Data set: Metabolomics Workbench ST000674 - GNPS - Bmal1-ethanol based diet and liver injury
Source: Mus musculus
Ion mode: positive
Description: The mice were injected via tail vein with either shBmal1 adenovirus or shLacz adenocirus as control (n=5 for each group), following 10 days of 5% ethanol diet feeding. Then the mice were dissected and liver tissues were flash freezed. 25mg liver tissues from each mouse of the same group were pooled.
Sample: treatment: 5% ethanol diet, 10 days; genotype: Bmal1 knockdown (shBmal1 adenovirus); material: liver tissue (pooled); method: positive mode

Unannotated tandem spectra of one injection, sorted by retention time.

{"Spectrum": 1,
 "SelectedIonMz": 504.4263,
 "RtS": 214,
 "Mz": [88.1133,133.0598,159.1002,164.0797,165.0901,185.1437,187.1454,205.1142,327.2838,353.2281,391.2786,428.3653,446.3752,461.2676,469.3467,469.3768,504.4271],
 "h": [6.97,3.33,3.64,11.10,21.65,3.93,3.95,6.89,3.48,7.24,3.81,91.25,100.00,16.55,7.30,18.77,92.37]}

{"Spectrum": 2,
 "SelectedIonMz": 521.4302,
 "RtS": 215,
 "Mz": [59.0619,59.0668,131.0849,165.0995,184.0782,185.0838,327.2161,427.3514,427.3720,445.3532,445.3687,461.2782,461.3373,463.2917],
 "h": [5.31,25.23,15.83,4.44,58.60,18.80,18.75,100.00,7.15,21.88,91.18,37.11,7.42,7.44]}

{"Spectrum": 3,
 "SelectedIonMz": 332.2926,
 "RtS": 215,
 "Mz": [59.0623,91.0576,142.0845,149.0215,149.0599,150.0334,151.0286,174.9919,207.0876,231.1285,291.2246,315.1331,315.1720,315.2552,315.2986,332.2899],
 "h": [3.47,8.61,6.05,2.75,29.61,2.07,5.55,2.98,3.25,1.72,7.70,2.00,4.00,22.02,2.00,100.00]}

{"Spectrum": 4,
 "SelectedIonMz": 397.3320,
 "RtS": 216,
 "Mz": [57.0791,59.0656,83.0864,88.1140,100.1155,155.0308,173.0397,216.9474,268.1516,285.1707,323.2309,337.2227,337.2435,379.2914],
 "h": [16.81,21.37,10.14,64.12,11.12,55.40,89.90,16.38,36.44,42.25,100.00,10.22,74.39,48.75]}

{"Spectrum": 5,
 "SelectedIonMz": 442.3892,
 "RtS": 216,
 "Mz": [71.0912,88.1084,102.1281,123.0849,149.1387,217.9329,321.1928,322.2105,407.2369,425.3189,425.3727],
 "h": [31.37,52.39,37.60,10.32,22.72,41.21,100.00,16.70,56.31,38.36,57.56]}

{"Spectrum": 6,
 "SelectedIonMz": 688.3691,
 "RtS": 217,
 "Mz": [105.0745,149.0234,165.0069,251.1171,285.1678,313.1262,350.1903,381.1831,391.2664,395.2064,413.2137,431.2320,483.1847,503.2930,511.2579,533.2679,549.2664,551.2855,616.1799,671.3096,671.3400,688.3658],
 "h": [7.48,9.69,2.64,3.26,30.10,3.64,3.85,2.68,5.43,10.22,11.15,45.78,10.55,6.16,16.28,3.17,23.30,62.21,53.37,10.41,84.81,100.00]}

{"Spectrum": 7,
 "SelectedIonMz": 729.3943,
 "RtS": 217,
 "Mz": [59.0655,184.0730,616.1602,616.1949,616.2139,617.1796,633.1568,633.1818,729.3945],
 "h": [5.85,1.61,4.43,6.60,2.22,1.48,0.75,7.49,100.00]}

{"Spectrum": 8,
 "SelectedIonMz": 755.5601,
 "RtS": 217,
 "Mz": [102.1324,173.0418,184.0620,365.1360,381.3065,397.2879,397.3192,413.2672,462.2568,462.2742,480.2639,480.2864,498.2912,498.3134,663.5133,673.3511,695.5551,695.5728,696.4064,738.5259,738.5496,755.5588],
 "h": [9.42,5.08,6.98,11.06,7.53,45.68,2.56,9.15,6.92,12.15,15.50,21.85,15.80,4.31,3.31,6.68,21.20,5.09,8.48,17.48,5.24,100.00]}

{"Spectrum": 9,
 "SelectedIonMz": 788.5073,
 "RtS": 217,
 "Mz": [124.9963,184.0722,277.1833,313.2730,615.4621,616.1711,647.4872,647.5062,673.5123,756.4602,756.4924,770.5240,771.5500],
 "h": [5.08,100.00,5.57,6.34,22.11,8.90,24.94,4.69,4.96,5.26,5.26,25.20,5.31]}

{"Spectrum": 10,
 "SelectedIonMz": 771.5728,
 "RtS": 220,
 "Mz": [381.2989,413.2678,771.5648],
 "h": [3.45,100.00,14.72]}

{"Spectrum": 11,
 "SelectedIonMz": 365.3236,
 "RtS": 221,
 "Mz": [131.0858,263.1485,365.3247],
 "h": [1.17,1.10,100.00]}

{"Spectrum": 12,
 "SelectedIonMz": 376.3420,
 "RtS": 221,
 "Mz": [267.2680,285.2783,341.3030,359.3145,376.3409],
 "h": [20.80,3.70,100.00,56.64,17.77]}

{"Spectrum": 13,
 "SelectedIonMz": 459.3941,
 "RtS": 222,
 "Mz": [59.0635,123.1156,323.2313,383.3354,399.2756,401.3414,403.2368,442.3691,459.3908],
 "h": [45.80,1.62,2.63,6.43,9.85,19.70,2.20,10.37,100.00]}

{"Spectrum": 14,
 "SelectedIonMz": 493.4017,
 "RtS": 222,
 "Mz": [59.0621,86.0621,102.1293,103.0876,103.1349,103.1420,117.0093,135.0785,163.0117,308.1122,364.1692,412.0909,420.2345,463.1756,476.2989,476.3220],
 "h": [83.85,11.91,36.45,26.07,8.69,6.52,58.85,14.92,21.85,45.06,40.83,26.07,70.18,100.00,9.34,37.37]}

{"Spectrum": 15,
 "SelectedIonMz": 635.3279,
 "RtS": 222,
 "Mz": [159.0792,163.1053,219.1804,223.0446,241.1945,279.1129,335.1830,361.0958,411.0880,467.1150,467.1399,500.1457,500.1578,523.1993,557.1434,573.1882,579.2347,579.2635,617.1512,618.1735,618.2036,635.3292],
 "h": [1.33,1.85,5.27,1.18,2.87,0.88,1.45,5.58,2.14,1.71,9.85,4.42,1.77,13.87,2.49,9.15,3.17,22.89,3.93,4.26,2.95,100.00]}

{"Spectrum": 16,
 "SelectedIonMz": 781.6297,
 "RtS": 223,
 "Mz": [381.2973,423.3225,640.4974,781.6277],
 "h": [100.00,4.53,4.83,28.15]}

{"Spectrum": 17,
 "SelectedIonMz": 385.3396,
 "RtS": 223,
 "Mz": [59.0621,59.0808,81.0680,88.1098,107.0878,123.1138,131.0815,147.1125,159.1190,171.1151,173.0805,177.1587,191.1077,242.1902,259.2122,281.0197,289.9360,301.9616,325.1266,325.2189,367.3314,368.3631],
 "h": [42.39,9.85,8.65,29.85,6.63,7.11,7.33,3.89,12.12,16.76,12.64,8.53,13.28,14.96,5.16,16.11,5.45,16.69,11.55,51.97,100.00,12.29]}

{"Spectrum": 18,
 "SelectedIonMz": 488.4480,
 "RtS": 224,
 "Mz": [74.0998,88.1127,97.0774,135.0901,175.1039,339.2958,359.2211,375.3305,425.3680,428.0795,445.2906,445.3096,445.3362,470.3993,471.2668,471.3333],
 "h": [9.25,100.00,8.89,5.99,6.82,7.12,4.89,9.99,5.31,10.66,25.38,17.23,5.44,36.34,8.39,23.32]}

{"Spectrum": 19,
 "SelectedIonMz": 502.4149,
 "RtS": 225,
 "Mz": [59.0651,88.1110,109.1002,109.1094,111.0919,155.1066,185.1277,229.1436,313.2715,361.2866,401.3409,422.0937,425.3272,444.3657,466.2865,467.2784,467.3760,485.3880,502.4083],
 "h": [3.85,5.88,5.45,4.36,4.18,6.24,3.70,46.16,48.06,16.68,11.71,5.15,5.17,5.28,5.41,12.19,100.00,4.14,54.07]}

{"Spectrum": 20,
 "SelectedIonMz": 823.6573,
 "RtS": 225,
 "Mz": [184.0734,185.0752,401.3366,413.2599,423.3247,433.3021,476.2566,517.3451,524.4633,577.5074,664.4680,664.5008,736.4503,763.4377,787.5206,805.4792,805.5111,805.5268,805.5541,823.6485],
 "h": [13.30,3.36,2.97,10.05,70.51,12.35,2.16,3.37,3.40,9.90,14.02,14.44,5.37,4.10,6.94,4.21,15.19,2.81,16.37,100.00]}

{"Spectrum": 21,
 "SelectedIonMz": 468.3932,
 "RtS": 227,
 "Mz": [88.1142,89.0580,102.1338,133.0871,135.0801,151.0742,177.1136,283.1720,307.3150,379.3516,409.3518,422.3857,451.3329,451.3613,451.3754,451.4321,468.3930],
 "h": [2.78,2.94,1.49,5.12,4.45,0.68,6.82,19.15,1.94,3.60,2.99,6.08,7.46,5.50,1.57,2.36,100.00]}

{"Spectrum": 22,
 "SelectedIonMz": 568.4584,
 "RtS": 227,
 "Mz": [59.0634,74.0976,88.1134,184.0676,184.0844,450.3217,508.3633,550.3665,550.3954,550.4120,568.4548],
 "h": [0.72,14.15,4.67,6.93,1.91,3.99,3.18,19.15,1.10,5.52,100.00]}

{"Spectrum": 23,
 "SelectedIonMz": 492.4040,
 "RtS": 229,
 "Mz": [71.0875,100.1134,101.1090,102.1276,251.0498,307.1052,307.1232,363.1675,391.2846,419.2398,433.2775,447.1737,475.1832,475.3009,475.3284,492.4103],
 "h": [3.04,4.33,5.80,100.00,23.75,14.26,3.79,40.04,12.12,24.57,8.25,3.05,15.71,51.31,8.65,44.11]}

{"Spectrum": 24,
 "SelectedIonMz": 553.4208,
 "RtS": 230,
 "Mz": [59.0637,88.1108,104.1038,184.0746,371.1130,413.2651,429.9835,535.3876,553.4180],
 "h": [10.11,0.57,0.92,0.82,2.33,1.23,2.50,2.10,100.00]}

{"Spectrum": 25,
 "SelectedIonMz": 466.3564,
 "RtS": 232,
 "Mz": [59.0679,76.0754,88.1161,121.1083,125.0636,139.0695,139.1144,151.0709,167.0740,265.2476,425.3328,431.3146,431.3439,448.3369,448.3548,449.3237,449.3685],
 "h": [6.88,7.81,4.20,4.93,5.01,5.28,5.28,4.13,14.48,32.82,20.78,4.65,13.95,14.23,42.66,100.00,14.24]}

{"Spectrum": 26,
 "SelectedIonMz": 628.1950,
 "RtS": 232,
 "Mz": [207.0337,223.0633,266.9989,281.0502,297.0822,341.0195,355.0693,371.1017,429.0882,445.1206,593.1569,611.1696,628.1941],
 "h": [7.60,23.28,20.80,21.00,7.43,16.33,89.16,100.00,15.01,27.00,6.94,5.73,61.62]}

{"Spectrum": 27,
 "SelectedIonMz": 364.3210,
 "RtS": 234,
 "Mz": [55.0589,88.0741,88.1132,287.1393,329.1792,329.2548,364.3175],
 "h": [0.97,1.23,4.92,4.44,7.13,11.88,100.00]}

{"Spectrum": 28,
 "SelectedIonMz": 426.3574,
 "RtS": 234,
 "Mz": [77.0396,81.0717,83.0521,93.0727,111.0801,135.0752,153.0921,218.1859,251.1665,391.3240,408.3496,409.3253,409.3675,426.3540],
 "h": [3.79,10.37,3.94,8.33,4.55,6.69,31.30,4.25,4.56,11.39,5.82,82.18,21.84,100.00]}

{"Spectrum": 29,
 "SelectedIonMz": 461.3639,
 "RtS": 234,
 "Mz": [119.0894,147.1158,153.0591,365.3246,373.2989,375.3113,383.3339,387.2874,401.2671,403.0704,416.2048,417.3325,426.3593,443.3566,459.8386],
 "h": [5.87,3.91,17.30,8.23,33.26,4.17,6.32,6.35,81.88,8.64,4.39,100.00,10.00,40.76,9.23]}

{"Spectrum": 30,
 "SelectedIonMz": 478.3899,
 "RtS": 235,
 "Mz": [88.1127,183.0385,228.9999,425.3757,435.1692,436.1723,443.3817,461.3798,478.3875],
 "h": [100.00,6.35,3.35,11.46,3.46,14.81,4.72,5.02,97.95]}

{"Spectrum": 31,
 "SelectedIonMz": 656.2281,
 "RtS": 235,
 "Mz": [327.0725,355.0734,371.1055,596.3978,638.1553,656.2264],
 "h": [3.09,16.09,3.29,12.51,66.89,100.00]}

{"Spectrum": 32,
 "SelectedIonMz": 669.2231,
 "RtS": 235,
 "Mz": [59.0631,219.1727,596.3740,616.1441,616.1663,616.1930,633.1440,639.1353,639.1816,669.2294],
 "h": [25.31,39.85,21.97,5.58,56.04,16.15,5.66,5.69,11.37,100.00]}

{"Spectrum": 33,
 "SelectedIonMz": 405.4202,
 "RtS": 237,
 "Mz": [55.0566,59.0650,135.1106,139.1158,149.0237,184.0685,237.2338,238.2216,268.2832,347.2961,370.3347,373.3004,387.3306,388.3554,405.4199],
 "h": [0.75,0.58,0.88,2.09,4.44,0.69,4.69,1.17,1.66,10.26,2.68,1.47,2.00,0.75,100.00]}

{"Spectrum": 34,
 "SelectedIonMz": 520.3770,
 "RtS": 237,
 "Mz": [88.1121,133.0823,184.0731,348.3614,366.3560,366.3792,417.3474,461.3139,503.2950,503.3156],
 "h": [48.52,3.78,83.48,100.00,12.53,25.07,40.13,28.14,14.69,7.35]}

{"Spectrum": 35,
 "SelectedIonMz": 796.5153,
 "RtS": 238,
 "Mz": [124.9939,184.0744,189.1265,313.2713,341.2775,345.2462,405.4259,557.4173,571.4456,597.4341,597.4445,619.4676,637.4864,655.5032,680.4166,720.4781,778.4754,778.4887,778.5165,796.5197],
 "h": [0.80,7.48,0.73,2.68,1.32,0.66,0.72,7.30,0.85,2.18,0.87,0.89,17.96,6.38,2.79,2.39,0.75,3.41,14.55,100.00]}

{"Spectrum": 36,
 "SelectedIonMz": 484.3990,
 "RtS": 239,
 "Mz": [95.0509,137.0612,145.1006,151.0754,389.3354,407.3405,407.3551,424.2767,425.0988,449.3928,467.3366,467.3610,467.4022,467.4495,484.3947],
 "h": [3.34,1.15,2.95,5.42,6.63,7.42,2.97,1.01,20.64,3.12,7.95,2.12,6.36,2.12,100.00]}

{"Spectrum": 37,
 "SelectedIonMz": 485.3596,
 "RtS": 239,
 "Mz": [390.3344,408.3640,411.0853,412.1184,425.3705,426.1198,467.1261,467.3656,485.3596],
 "h": [2.86,1.10,2.20,1.47,5.96,2.24,1.56,0.78,100.00]}

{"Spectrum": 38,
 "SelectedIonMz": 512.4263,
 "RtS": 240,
 "Mz": [74.0984,125.0600,133.0873,153.0532,217.0690,265.1800,281.1770,305.2141,309.2052,317.3224,327.2014,333.2441,381.3349,391.3559,399.3273,407.3538,417.3382,421.3680,435.3453,452.3765,477.3580,495.3700],
 "h": [6.01,6.19,12.81,4.90,8.91,5.18,5.82,6.24,6.93,5.59,28.83,5.01,18.71,6.86,9.16,6.92,26.66,7.12,35.89,12.47,19.85,100.00]}

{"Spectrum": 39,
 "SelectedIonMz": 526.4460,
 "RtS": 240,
 "Mz": [88.1134,133.0872,136.0798,184.0677,295.1886,341.1797,341.3096,385.2751,413.2739,449.3270,491.4467,509.3795,509.4082,526.4445],
 "h": [74.46,3.89,5.47,5.31,6.45,13.66,3.12,3.68,3.05,2.38,2.49,2.54,4.23,100.00]}

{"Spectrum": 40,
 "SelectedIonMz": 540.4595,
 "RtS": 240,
 "Mz": [88.1109,102.1307,104.1112,184.0824,295.1523,347.2903,372.9576,372.9731,479.2873,523.3339],
 "h": [19.06,76.92,15.53,13.78,34.87,18.92,29.40,39.20,100.00,11.61]}

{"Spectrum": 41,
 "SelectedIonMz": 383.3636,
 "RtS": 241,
 "Mz": [59.0644,71.0891,88.1151,89.1152,95.0905,119.0879,171.1127,195.1190,209.1923,257.2260,323.2212,325.2896,365.3386,383.3656],
 "h": [100.00,3.60,22.25,8.34,3.33,4.19,3.35,3.57,3.70,4.10,7.67,25.38,16.30,68.68]}

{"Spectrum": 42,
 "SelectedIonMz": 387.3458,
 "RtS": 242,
 "Mz": [59.0659,83.0880,85.0645,85.0680,89.0399,173.1277,215.0290,215.1377,239.0599,313.2719,327.0760,327.2198,331.2611,369.3387,370.3247],
 "h": [19.25,9.14,12.71,4.62,3.55,32.50,7.35,22.05,11.62,31.03,100.00,22.66,18.24,36.11,9.64]}

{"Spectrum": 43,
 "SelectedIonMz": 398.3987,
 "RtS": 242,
 "Mz": [74.1001,88.1163,338.3215,339.1099,363.3216,380.2429,381.2784,381.3335],
 "h": [100.00,31.71,35.51,8.89,13.79,28.22,9.42,9.42]}

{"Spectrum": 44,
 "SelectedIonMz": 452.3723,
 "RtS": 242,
 "Mz": [83.0519,93.0715,97.0341,107.0823,109.0675,111.0814,125.0950,133.0871,135.0789,153.0909,174.1531,239.1535,259.2388,265.2518,347.3004,393.2238,417.3393,417.3593,434.3403,435.3503,435.3882,452.3705],
 "h": [4.26,4.51,2.76,4.35,1.95,2.46,9.45,3.78,9.16,52.88,3.09,5.73,3.01,14.90,3.49,5.56,7.17,2.87,3.90,47.24,1.95,100.00]}

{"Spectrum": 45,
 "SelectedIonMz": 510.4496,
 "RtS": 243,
 "Mz": [59.0680,88.1149,95.0482,127.0731,135.0872,142.0268,149.1295,151.0750,184.0776,243.2086,245.2280,369.3457,433.3332,447.3853,475.3304,475.3766,475.4212,493.3487,493.3816,510.4456],
 "h": [2.57,34.79,6.53,3.77,3.89,26.51,2.04,25.73,49.15,15.67,5.24,25.51,64.48,7.08,14.60,18.26,10.95,29.76,3.72,100.00]}

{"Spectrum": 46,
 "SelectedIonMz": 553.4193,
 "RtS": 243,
 "Mz": [59.0642,74.0950,74.1014,402.2750,423.3376,480.3827,493.2602,535.3907,553.4130],
 "h": [6.05,0.65,3.38,4.04,3.11,3.31,3.35,6.99,100.00]}

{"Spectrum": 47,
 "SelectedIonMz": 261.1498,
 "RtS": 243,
 "Mz": [98.9772,98.9916,99.0485,99.9799,141.0085,141.0393,159.0314,160.0367],
 "h": [100.00,28.69,34.44,34.61,23.97,20.55,32.72,29.19]}

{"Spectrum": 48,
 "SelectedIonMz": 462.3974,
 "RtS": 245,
 "Mz": [95.0801,137.0601,151.0755,153.0532,154.0616,163.1175,165.0901,167.0709,203.1065,293.2825,402.2689,403.3498,403.3657,420.3453,420.3588,427.3600,427.3767,429.0811,444.3795,444.4431,445.3684,462.3920],
 "h": [3.11,8.72,20.92,7.90,9.91,4.08,37.70,4.13,4.55,3.64,8.53,20.00,9.61,6.54,16.36,24.19,13.20,6.61,88.28,4.49,61.08,100.00]}

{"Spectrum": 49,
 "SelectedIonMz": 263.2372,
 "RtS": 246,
 "Mz": [81.0724,82.9983,91.0530,93.0690,95.0836,101.0085,105.0682,109.1038,132.1400,133.1033,143.0194,143.0544,149.1306,203.0355,203.0773,203.1123,245.2247,263.2336],
 "h": [13.31,40.70,3.52,3.56,10.80,53.91,7.57,5.14,9.91,4.26,27.54,81.20,4.51,7.01,26.32,65.77,22.45,100.00]}

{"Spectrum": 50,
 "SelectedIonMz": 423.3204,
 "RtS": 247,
 "Mz": [59.0640,71.0841,81.0730,95.0831,123.1155,137.0950,149.1320,165.0873,185.1351,205.1243,218.1014,218.1143,381.3367,388.3374,423.3159],
 "h": [1.62,1.18,0.95,2.05,1.55,0.82,1.71,10.36,3.81,3.87,6.21,4.14,8.21,2.76,100.00]}

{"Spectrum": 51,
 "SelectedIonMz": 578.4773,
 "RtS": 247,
 "Mz": [100.1120,153.0564,237.1506,265.1841,279.1961,335.2575,339.2806,391.3259,419.3526,460.3109,461.3488,461.3721,477.4071,479.3664,504.3488,525.4587,543.4156,543.4739,543.4956,560.4162,561.4860,578.4810],
 "h": [7.54,7.70,4.95,4.19,5.37,5.30,4.15,4.95,22.30,5.18,4.14,15.00,3.51,81.76,5.78,9.21,4.50,23.72,5.84,12.83,52.53,100.00]}

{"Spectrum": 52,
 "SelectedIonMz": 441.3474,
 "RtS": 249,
 "Mz": [81.0740,109.0995,147.1100,149.0716,159.1221,163.1460,165.0901,201.1737,315.1594,321.2143,364.3115,364.3254,381.2252,383.3125,392.3168,406.3509,423.3179,423.3397,423.3672,424.3145,424.3480,441.3525],
 "h": [3.95,5.15,3.99,28.78,5.53,5.60,8.35,6.22,7.79,19.65,7.32,6.28,14.99,22.54,4.34,8.84,4.51,4.51,11.28,6.77,9.03,100.00]}

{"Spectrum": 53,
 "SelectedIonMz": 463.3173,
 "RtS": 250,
 "Mz": [127.0771,151.0786,177.0522,177.0926,301.2931,319.2979,345.3231,347.3276,375.3232,403.2840,403.3407,403.3633,417.3810,421.3672,428.3537,428.3961,445.3700,445.3846,446.3725,463.3218],
 "h": [3.31,1.06,0.57,0.86,1.12,1.54,1.60,1.81,1.67,0.86,0.86,2.16,1.98,0.88,1.34,0.89,10.41,2.66,2.05,100.00]}

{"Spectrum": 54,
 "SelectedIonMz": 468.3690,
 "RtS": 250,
 "Mz": [89.0640,133.0857,135.0805,195.1201,283.1796,367.2285,391.3265,427.3559,451.3467],
 "h": [5.63,9.18,100.00,6.94,41.13,15.25,22.62,15.41,33.81]}

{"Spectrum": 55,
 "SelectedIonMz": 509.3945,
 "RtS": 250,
 "Mz": [59.0616,118.1249,351.2623,449.2111,449.2941,464.3841,509.3965],
 "h": [16.20,5.44,22.77,15.91,2.65,8.09,100.00]}

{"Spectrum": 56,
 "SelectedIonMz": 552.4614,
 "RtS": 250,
 "Mz": [74.0982,88.1183,102.1268,133.0640,184.0733,385.2773,479.3723,481.4465,517.3471,517.4322,517.4558,534.4086,535.4761,552.4691],
 "h": [11.66,2.82,24.33,13.89,12.25,85.62,6.59,13.21,27.39,20.53,41.07,6.96,6.96,100.00]}

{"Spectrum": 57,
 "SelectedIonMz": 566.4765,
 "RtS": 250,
 "Mz": [88.1143,273.2605,369.3533,548.3743,549.4035],
 "h": [12.27,3.23,100.00,9.85,7.38]}

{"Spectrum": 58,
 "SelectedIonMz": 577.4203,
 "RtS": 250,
 "Mz": [148.1247,173.1312,224.1772,279.2325,280.2362,291.1192,347.1893,376.3357,404.3674,413.2682,447.3591,448.3477,459.3055,517.3463,517.3738,524.4597,542.4192,542.4684,559.4201,560.2249,560.4761,577.4243],
 "h": [4.83,3.59,2.97,18.42,19.17,3.39,11.76,2.89,4.99,4.03,4.20,4.20,9.57,22.01,11.29,4.55,3.47,13.87,12.92,3.52,72.07,100.00]}

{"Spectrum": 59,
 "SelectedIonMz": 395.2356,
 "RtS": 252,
 "Mz": [151.0244,265.1728,274.9359,335.0337,336.1923,350.3489,363.3206,395.2350],
 "h": [1.17,1.55,2.10,1.74,2.33,0.59,1.21,100.00]}

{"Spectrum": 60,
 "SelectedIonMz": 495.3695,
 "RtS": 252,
 "Mz": [107.0851,135.0790,136.0856,335.3329,381.3335,389.3500,391.2493,407.3566,408.2843,413.2636,417.3361,418.3227,418.3524,435.3303,437.3294,451.3015,460.3429,460.3590,477.3567,477.3803,478.3653,495.3661],
 "h": [7.67,31.59,16.43,5.43,7.24,7.32,22.00,8.98,5.99,100.00,13.64,10.62,19.71,12.89,10.86,6.30,4.77,5.30,13.77,4.86,22.71,72.61]}
